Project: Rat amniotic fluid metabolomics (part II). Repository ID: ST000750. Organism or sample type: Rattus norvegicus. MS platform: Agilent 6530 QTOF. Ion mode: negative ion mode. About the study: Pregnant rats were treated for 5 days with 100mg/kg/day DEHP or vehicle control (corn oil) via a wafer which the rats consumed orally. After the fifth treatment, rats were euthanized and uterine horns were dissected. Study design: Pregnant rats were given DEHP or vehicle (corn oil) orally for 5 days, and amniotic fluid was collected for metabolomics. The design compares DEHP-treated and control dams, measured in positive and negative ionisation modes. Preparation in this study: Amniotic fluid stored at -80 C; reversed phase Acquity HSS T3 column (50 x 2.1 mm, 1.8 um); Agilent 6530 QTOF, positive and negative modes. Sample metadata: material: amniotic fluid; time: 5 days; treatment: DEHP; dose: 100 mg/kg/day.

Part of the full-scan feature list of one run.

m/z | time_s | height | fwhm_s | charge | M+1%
248.961 | 1345 | 2.4e3 | 525 | - | -
251.202 | 1346 | 1.3e3 | 4 | - | -
309.186 | 1346 | 1.1e3 | 4 | - | -
640.363 | 1346 | 1.0e3 | 3 | - | -
307.204 | 1346 | 2.3e3 | 4 | 1 | 28
329.185 | 1346 | 2.0e3 | 4 | - | -
354.149 | 1346 | 1.5e3 | 4 | - | -
407.203 | 1346 | 1.2e3 | 3 | - | -
603.500 | 1346 | 1.1e3 | 3 | - | -
469.172 | 1346 | 1.0e3 | 7 | - | -
557.334 | 1347 | 3.7e3 | 3 | - | -
538.332 | 1347 | 3.3e3 | 3 | - | -
493.134 | 1347 | 3.0e3 | 4 | - | -
347.123 | 1347 | 2.9e3 | 4 | - | -
582.358 | 1347 | 2.6e3 | 3 | - | -
348.103 | 1347 | 1.9e3 | 4 | - | -
415.122 | 1347 | 1.7e3 | 3 | - | -
455.409 | 1347 | 1.5e3 | 2 | - | -
114.934 | 1347 | 1.4e3 | 90 | - | -
583.373 | 1347 | 1.4e3 | 2 | - | -
443.120 | 1347 | 1.3e3 | 5 | - | -
373.134 | 1347 | 1.2e3 | 4 | 1 | 36
427.257 | 1347 | 9.9e2 | 6 | - | -
629.109 | 1347 | 8.5e2 | 3 | - | -
607.349 | 1347 | 2.5e3 | 4 | 1 | 43
400.157 | 1347 | 2.5e3 | 3 | - | -
357.072 | 1347 | 2.3e3 | 3 | - | -
355.074 | 1347 | 2.3e3 | 4 | - | -
431.173 | 1347 | 2.3e3 | 4 | - | -
337.206 | 1347 | 1.9e3 | 3 | - | -
561.122 | 1347 | 1.9e3 | 4 | - | -
279.163 | 1347 | 1.7e3 | 32 | - | -
545.380 | 1347 | 1.7e3 | 3 | - | -
675.337 | 1347 | 1.7e3 | 3 | 1 | 37
487.118 | 1347 | 1.6e3 | 3 | - | -
524.335 | 1347 | 1.5e3 | 2 | - | -
555.107 | 1347 | 1.5e3 | 5 | - | -
372.129 | 1347 | 1.5e3 | 3 | - | -
443.115 | 1347 | 1.4e3 | 4 | - | -
353.075 | 1347 | 1.2e3 | 2 | - | -
743.325 | 1347 | 1.2e3 | 3 | - | -
369.106 | 1347 | 1.1e3 | 4 | - | -
967.005 | 1347 | 1.1e3 | 62 | - | -
606.334 | 1347 | 1.0e3 | 2 | - | -
342.150 | 1347 | 9.1e2 | 4 | - | -
483.110 | 1347 | 8.9e2 | 2 | - | -
737.304 | 1347 | 8.8e2 | 2 | - | -
499.156 | 1347 | 8.7e2 | 3 | - | -
805.294 | 1347 | 8.5e2 | 3 | - | -
375.261 | 1347 | 8.5e2 | 4 | - | -
616.361 | 1348 | 3.8e3 | 3 | - | -
413.246 | 1348 | 3.1e3 | 4 | - | -
423.275 | 1348 | 2.4e3 | 3 | - | -
414.244 | 1348 | 1.3e3 | 3 | - | -
379.154 | 1348 | 1.3e3 | 11 | - | -
623.091 | 1348 | 1.1e3 | 6 | - | -
469.269 | 1348 | 1.0e3 | 3 | - | -
241.215 | 1348 | 1.0e3 | 8 | - | -
684.339 | 1348 | 9.0e2 | 3 | - | -
215.031 | 1348 | 8.7e2 | 12 | - | -
399.273 | 1348 | 3.4e3 | 3 | 1 | 30
389.249 | 1348 | 3.1e3 | 3 | - | -
554.346 | 1349 | 1.8e3 | 2 | - | -
260.908 | 1349 | 1.0e3 | 10 | - | -
162.932 | 1349 | 1.4e3 | 24 | - | -
395.247 | 1350 | 1.4e3 | 5 | 1 | 25
655.421 | 1350 | 1.2e3 | 3 | 1 | 55
328.896 | 1350 | 9.3e2 | 13 | - | -
349.241 | 1350 | 9.1e2 | 24 | - | -
337.200 | 1350 | 9.1e2 | 3 | - | -
368.886 | 1350 | 9.7e2 | 13 | - | -
102.933 | 1351 | 2.9e3 | 5 | - | -
278.219 | 1351 | 2.8e3 | 5 | - | -
438.298 | 1351 | 1.4e3 | 3 | - | -
345.206 | 1351 | 1.0e3 | 4 | - | -
407.182 | 1351 | 8.9e2 | 3 | - | -
102.954 | 1351 | 2.5e3 | 5 | - | -
363.239 | 1351 | 1.8e3 | 7 | - | -
527.351 | 1351 | 1.4e3 | 5 | - | -
592.362 | 1351 | 1.3e3 | 4 | - | -
400.342 | 1351 | 1.2e3 | 2 | - | -
207.836 | 1351 | 1.0e3 | 11 | - | -
810.528 | 1351 | 9.3e2 | 25 | - | -
203.885 | 1351 | 8.9e2 | 10 | - | -
322.886 | 1351 | 8.8e2 | 6 | - | -
205.843 | 1352 | 1.2e3 | 8 | - | -
664.417 | 1352 | 1.1e3 | 4 | - | -
171.102 | 1352 | 1.4e3 | 2 | - | -
171.137 | 1352 | 1.2e3 | 11 | - | -
497.251 | 1353 | 1.6e3 | 6 | - | -
297.243 | 1353 | 4.0e3 | 4 | 1 | 14
173.927 | 1353 | 3.6e3 | 12 | - | -
166.924 | 1353 | 1.4e3 | 13 | - | -
490.163 | 1353 | 1.0e3 | 3 | - | -
636.351 | 1354 | 1.1e3 | 3 | - | -
298.245 | 1354 | 1.0e3 | 4 | - | -
284.876 | 1354 | 8.6e2 | 13 | - | -
321.205 | 1354 | 3.7e3 | 4 | - | -
383.174 | 1354 | 3.1e3 | 4 | - | -
585.491 | 1354 | 2.2e3 | 4 | 1 | 48
